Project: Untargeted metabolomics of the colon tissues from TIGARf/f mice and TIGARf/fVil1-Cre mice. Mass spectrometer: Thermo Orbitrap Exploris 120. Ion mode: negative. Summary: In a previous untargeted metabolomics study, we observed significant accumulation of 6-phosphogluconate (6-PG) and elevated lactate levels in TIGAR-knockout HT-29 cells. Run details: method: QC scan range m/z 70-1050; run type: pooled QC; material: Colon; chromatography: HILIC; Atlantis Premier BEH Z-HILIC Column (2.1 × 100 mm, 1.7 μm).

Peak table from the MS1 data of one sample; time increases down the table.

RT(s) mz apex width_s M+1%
405 146.9580 2.7e4 12 -
405 446.9637 2.3e4 19 -
406 548.9067 2.9e4 9 -
406 416.9874 2.4e4 28 -
407 627.0177 2.6e4 26 -
408 135.0437 5.2e4 4 -
408 91.0301 2.9e4 28 -
408 88.9880 1.0e5 38 -
408 359.9530 9.9e4 61 -
409 192.9730 4.5e4 43 -
409 608.9912 2.4e4 28 -
409 93.0206 1.8e5 11 -
409 306.0264 5.3e4 70 -
409 486.9734 2.3e4 21 -
410 552.0354 3.6e4 42 -
411 672.9717 8.7e4 78 -
411 282.9755 2.8e4 59 -
411 146.9581 2.6e4 3 -
411 738.9994 9.7e4 79 -
411 274.9761 9.4e4 44 -
412 602.9884 5.3e4 36 25
412 364.9606 2.7e4 27 -
412 469.0288 2.0e5 84 -
412 554.0064 8.9e4 99 -
412 650.9779 4.2e4 25 -
413 314.9687 3.4e4 34 -
413 605.9624 3.3e4 25 -
413 794.9655 2.7e4 17 -
413 450.0088 2.4e4 34 -
413 754.9745 5.4e4 69 -
413 498.9393 2.2e4 11 -
414 93.0206 1.9e5 6 -
414 836.9766 2.8e4 40 -
414 276.9315 2.4e4 12 -
414 126.9050 2.0e5 33 -
414 356.9785 1.8e5 54 -
414 146.9873 2.4e4 3 -
415 714.9552 3.9e4 43 -
415 634.0383 2.4e4 42 -
415 88.0404 2.1e5 9 -
415 332.9348 2.8e4 51 -
416 520.9853 4.1e4 34 -
416 112.9373 3.3e4 3 -
416 362.9276 3.3e4 33 -
416 684.9909 3.1e4 22 -
417 126.9050 1.7e5 3 -
417 821.0023 4.7e4 65 -
417 569.9803 3.1e4 77 -
417 651.9828 2.6e4 64 -
418 172.9579 1.7e5 225 -
418 405.9740 2.6e4 71 -
418 223.0370 3.2e4 5 -
419 708.9506 2.6e4 26 -
419 231.9435 2.3e4 23 -
419 93.0206 1.7e5 5 -
419 438.9819 3.4e4 34 -
419 732.9802 3.1e4 35 -
419 523.9584 2.8e4 15 -
420 903.0053 2.5e4 26 -
420 126.9050 2.0e5 4 -
421 173.1043 4.3e4 10 -
421 277.9506 4.0e4 31 -
422 472.0033 1.1e5 107 -
422 143.0211 2.4e4 91 -
422 357.9820 2.3e4 37 -
422 93.0206 1.9e5 16 -
422 552.9987 3.6e4 41 -
422 146.9581 2.7e4 4 -
423 470.0322 3.6e4 37 -
423 444.9844 3.3e4 24 -
423 465.9861 2.4e4 46 -
424 844.9630 2.6e4 67 -
425 656.9964 1.8e5 91 20
426 203.0740 3.8e4 14 -
426 649.0090 3.4e4 7 -
426 250.9758 2.3e4 9 -
426 119.9470 1.4e5 21 -
426 636.0093 6.0e4 80 -
427 648.9264 2.9e4 20 -
427 146.9581 2.4e4 4 -
427 618.9624 2.3e4 27 -
428 126.9050 2.1e5 14 -
429 280.9783 6.8e4 100 -
429 560.9780 3.0e4 23 -
429 653.9519 2.4e4 7 -
430 604.9539 2.3e4 48 -
430 96.0203 7.5e4 247 -
431 146.9736 2.5e4 5 -
431 239.0596 2.3e4 22 -
432 144.9948 2.9e4 21 -
433 715.9364 2.3e4 7 -
434 160.8927 1.2e5 11 -
434 641.0904 9.3e4 357 -
434 823.9771 2.7e4 8 -
435 234.8721 2.1e5 12 -
435 238.8700 2.2e5 11 -
435 236.8703 1.4e5 12 -
435 161.8940 8.1e4 11 -
435 91.0301 2.7e4 5 -
435 112.9993 2.3e4 88 -
436 162.8934 1.9e5 11 -
436 239.8713 1.5e5 12 -
436 164.8954 8.6e4 10 -
436 242.8729 1.2e5 12 -
436 159.8938 1.2e5 13 -
436 350.9434 2.5e4 12 -
436 103.9567 2.4e4 10 -
437 156.8948 1.1e5 12 -
437 158.8930 7.2e4 12 -
437 237.8711 2.2e5 11 -
437 204.9039 2.7e4 9 -
438 757.9480 2.8e4 41 -
438 126.9050 1.7e5 2 -
438 344.8553 3.0e4 12 -
438 678.9197 2.8e4 7 -
438 606.9399 2.3e4 7 -
439 101.0608 1.5e5 101 -
439 110.0360 2.5e4 35 -
440 224.0230 2.6e4 24 -
440 256.9610 2.4e4 19 -
441 364.9779 2.4e4 22 -
441 181.0094 4.0e4 16 -
442 642.0915 3.7e4 230 -
443 427.0181 1.2e5 109 17
443 487.9770 2.6e4 25 -
444 390.0000 1.6e5 113 10
444 227.1013 2.3e4 14 -
445 696.9317 3.1e4 7 -
447 509.0213 1.1e5 101 -
447 145.0983 5.3e4 18 -
447 638.9831 3.0e4 23 -
447 230.0758 2.4e4 17 -
447 675.9457 4.8e4 78 -
448 146.9581 2.7e4 17 -
448 493.9936 2.7e4 59 -
448 221.0307 2.3e4 25 -
449 162.9579 4.5e4 31 -
449 568.9761 3.5e4 13 -
450 574.9934 2.2e5 105 -
450 508.9640 4.5e4 108 -
451 99.0063 9.3e4 181 -
451 223.0372 3.4e4 11 -
453 450.0089 2.3e4 11 -
453 146.9873 2.2e4 13 -
454 91.0301 2.4e4 16 -
455 593.9991 3.2e4 51 -
455 591.0245 5.6e4 87 -
455 146.9580 2.5e4 12 -
456 203.0739 4.1e4 11 -
456 765.9343 2.5e4 7 -
456 204.9706 2.4e4 19 -
456 708.9502 2.3e4 18 -
456 590.9673 8.3e4 93 -
457 659.9711 9.5e4 104 -
457 426.9609 4.2e4 100 -
457 575.9968 4.0e4 67 -
458 511.9959 6.6e4 77 -
458 116.9725 1.5e5 3 -
458 696.9317 2.4e4 50 -
459 119.9470 1.7e5 21 -
459 99.9258 2.3e4 16 -
460 577.9680 1.4e5 103 -
460 630.9596 4.9e4 55 -
460 778.9918 3.8e4 59 -
460 712.9624 3.8e4 50 -
460 93.0206 2.0e5 29 -
462 614.9856 8.1e4 78 -
462 364.9780 2.8e4 20 -
463 263.0124 1.1e5 112 -
463 632.9518 5.2e4 69 -
464 524.9954 3.7e4 24 -
464 146.0247 3.0e4 42 -
464 794.9650 2.4e4 8 -
464 320.9712 3.8e4 65 -
464 442.9921 2.6e4 86 -
465 696.9886 6.1e4 85 -
465 566.9230 3.2e4 4 -
465 146.9582 2.8e4 7 -
466 345.0149 1.8e5 116 -
466 548.9564 3.1e4 31 -
466 119.9470 1.5e5 4 -
467 529.9623 2.3e4 103 -
468 93.0206 1.8e5 2 -
468 128.0353 1.7e5 13 -
469 604.9543 2.4e4 20 -
470 93.0206 1.8e5 4 -
470 593.9419 6.1e4 70 -
470 794.9649 2.4e4 18 -
471 741.9739 4.9e4 69 -
471 762.9595 3.4e4 16 -
471 234.9749 2.3e4 54 -
471 717.9294 2.3e4 34 -
471 715.9371 2.6e4 13 -
473 126.0309 7.2e4 34 -
473 680.9571 3.9e4 57 -
473 486.9735 2.8e4 8 -
474 101.0608 1.6e5 38 -
474 402.9738 2.9e4 24 -
475 307.9975 1.7e5 120 -
475 474.9778 4.7e4 86 -
475 121.0349 2.6e4 44 -
476 119.9470 1.6e5 8 -
476 638.9479 2.6e4 21 -
477 532.9827 7.3e4 75 -
479 93.0206 1.9e5 8 -
479 146.9719 3.0e4 5 -
479 146.9738 2.7e4 11 -
480 88.0403 1.7e5 6 -
480 683.9317 2.8e4 60 -
481 492.9901 1.6e5 113 -
482 225.9945 1.9e5 127 -
482 633.9336 3.1e4 45 -
482 108.0316 2.3e4 2 -
483 90.0097 2.4e4 63 -
483 282.2519 2.4e4 24 -
484 580.9423 7.7e4 67 -
484 388.9392 2.4e4 41 -
484 146.9579 2.7e4 3 -
485 88.0403 1.7e5 5 -
485 699.9634 3.9e4 54 -
485 329.9878 2.4e4 50 -
486 93.0206 2.0e5 10 -
486 116.9725 1.3e5 46 -
486 224.0228 2.2e4 14 -
487 450.9793 6.6e4 75 -
487 96.0091 6.3e4 131 -
487 124.0016 4.8e4 73 -
488 113.0357 2.8e4 24 -
489 550.9483 5.6e4 82 -
489 198.9755 3.7e4 115 -
489 606.9149 2.2e4 4 -
490 88.0403 1.7e5 2 -
490 119.9470 1.9e5 10 -
491 250.9759 2.5e4 81 -
491 511.9385 4.7e4 56 -
491 556.9811 4.2e4 67 -
492 623.9084 2.3e4 5 -
492 88.0404 1.7e5 10 -
492 617.9601 5.3e4 69 -
492 146.9730 2.8e4 2 -
493 429.9929 6.2e4 89 -
493 447.9588 3.2e4 35 -
493 173.1182 2.3e4 8 -
494 347.9894 6.7e4 90 -
495 635.9266 3.8e4 67 -
496 202.0741 2.7e4 12 -
497 468.9453 3.8e4 28 -
497 678.9197 3.6e4 45 -
497 176.8951 2.4e4 4 -
497 146.9872 2.3e4 29 -
497 162.9399 7.0e4 87 -
497 717.9300 2.4e4 7 -
498 744.9485 2.9e4 58 -
498 146.9734 2.7e4 7 -
498 93.0206 1.9e5 9 -
498 146.9582 3.0e4 15 -
498 262.9551 3.8e4 68 -
498 702.9364 2.9e4 89 -
499 101.0608 1.9e5 22 -
499 429.9354 2.6e4 49 -
499 495.9647 1.0e5 88 -
499 662.9452 5.5e4 74 -
500 392.9752 1.1e5 128 -
501 88.0404 1.7e5 24 -
501 598.9545 3.7e4 16 -
502 156.9123 2.3e4 65 -
503 126.0308 6.0e4 9 -
503 638.9002 2.7e4 27 -
503 119.9470 2.1e5 11 -
503 686.9053 2.4e4 47 -
504 365.9556 4.2e4 63 -
504 146.9580 2.8e4 4 -
505 514.9706 4.1e4 20 -
505 119.9470 2.1e5 2 -
505 681.8944 2.3e4 29 -
506 101.0608 1.8e5 6 -
506 386.9423 6.0e4 88 -
506 620.9339 4.2e4 53 -
507 590.9413 2.6e4 11 -
507 119.9470 1.9e5 2 -
508 328.9842 1.8e5 115 -
508 596.9164 4.4e4 70 -
508 569.8979 3.0e4 25 -
508 498.9391 7.4e4 47 -
508 283.9531 4.2e4 51 -
508 368.9305 3.0e4 62 -
509 93.0206 2.0e5 8 -
510 413.9613 1.3e5 88 -
510 202.0741 2.4e4 22 -
512 553.9235 4.4e4 36 -
512 583.9168 5.0e4 50 -
512 91.0301 3.3e4 53 -
513 310.9721 5.3e4 86 -
513 146.9584 3.4e4 12 -
513 559.9555 2.4e4 52 -
513 119.9470 2.1e5 6 -
514 317.2848 3.0e4 8 -
514 146.9740 3.1e4 6 -
515 535.9572 5.1e4 48 -
515 101.0608 1.9e5 9 -
515 344.9576 3.5e4 10 -
516 228.9690 6.1e4 82 -
516 477.9523 3.6e4 19 -
517 128.0353 1.7e5 48 -
518 368.9761 7.9e4 60 -
518 265.9870 3.9e4 66 -
518 516.9516 3.8e4 5 -
518 471.9201 3.2e4 23 -
518 604.9027 2.8e4 30 -
518 665.9197 4.1e4 41 -
518 636.9077 2.9e4 54 -
519 222.9368 3.2e4 24 -
519 93.0206 2.0e5 4 -
519 551.9306 3.1e4 35 -
519 639.8825 2.4e4 23 -
519 556.8979 3.6e4 13 -
519 519.9259 3.0e4 37 -
520 389.9168 4.2e4 49 -
520 119.9469 2.2e5 3 -
520 599.8911 3.1e4 65 -
520 708.8863 2.3e4 2 -
521 395.9491 4.8e4 48 -
521 127.0149 2.3e4 32 -
522 204.9706 8.5e4 59 -
522 146.9581 3.4e4 5 -
522 572.8720 2.3e4 18 -
522 514.9130 3.8e4 16 -
523 601.9289 2.6e4 43 -
523 378.9804 2.5e4 18 -
524 246.9811 1.8e5 95 8
524 689.8799 2.4e4 10 -
524 641.8745 2.3e4 38 -
525 203.0740 4.1e4 11 -
525 184.9611 2.9e4 6 -
525 668.8940 2.7e4 38 -
525 139.9846 2.4e4 19 -
525 323.9456 2.3e4 43 -
526 331.9588 2.0e5 94 -
526 517.8878 3.2e4 15 -
527 304.9399 3.5e4 41 -
527 146.9735 3.4e4 15 -
528 286.9737 8.2e4 48 -
528 182.9641 6.6e4 58 -
528 347.9321 4.0e4 53 -
528 435.9418 2.4e4 18 -
528 453.9539 4.5e4 45 -
528 538.9314 4.0e4 42 -
528 683.1006 2.9e4 14 -
528 201.9501 2.8e4 14 -
529 76.9700 5.8e4 100 -
529 437.9226 4.6e4 39 -
529 146.9584 3.5e4 5 -
529 110.9812 2.4e4 35 -
529 111.0200 6.6e4 49 -
529 434.9482 5.0e4 36 -
529 352.9448 4.4e4 35 -
530 501.9136 5.7e4 55 -
530 517.9450 2.5e4 45 -
531 671.8687 2.5e4 43 -
532 456.9282 3.3e4 54 -
533 310.9350 2.5e4 31 -
533 135.0506 2.3e4 20 -
534 182.9884 2.4e4 41 -
534 270.9424 2.9e4 10 -
535 311.9690 2.4e4 16 -
535 416.9358 7.0e4 69 -
535 219.1754 3.6e4 62 -
535 355.9194 3.4e4 44 -
535 392.9376 2.3e4 41 -
536 371.9507 3.8e4 38 -
536 101.0608 2.1e5 25 -
537 211.8826 5.6e4 55 -
538 307.9143 6.1e4 57 -
538 311.0246 2.4e4 27 -
538 254.9610 3.1e4 15 -
539 76.9700 7.5e4 10 -
539 559.8721 3.6e4 11 -
539 623.9089 3.2e4 42 -
539 353.9383 2.7e4 49 -
539 212.1373 2.2e4 22 -
540 334.9333 1.3e5 53 -
540 520.9193 3.2e4 23 -
540 94.9250 2.5e4 18 -
540 112.9856 1.0e5 86 -
540 586.8914 4.1e4 45 -
540 520.8622 3.0e4 33 -
540 389.2902 2.9e4 20 -
540 207.9451 2.7e4 29 -
540 146.9581 3.5e4 9 -
541 234.9813 1.2e5 95 -
541 289.9482 9.3e4 56 -
541 119.0363 2.3e4 6 -
541 602.8656 3.1e4 47 -
541 176.9837 2.7e4 35 -
541 293.0030 2.7e4 24 -
542 626.8832 2.6e4 22 -
542 419.9105 4.8e4 49 -
542 544.8802 2.4e4 18 -
543 350.9066 3.4e4 13 -
543 118.9269 2.8e4 24 -
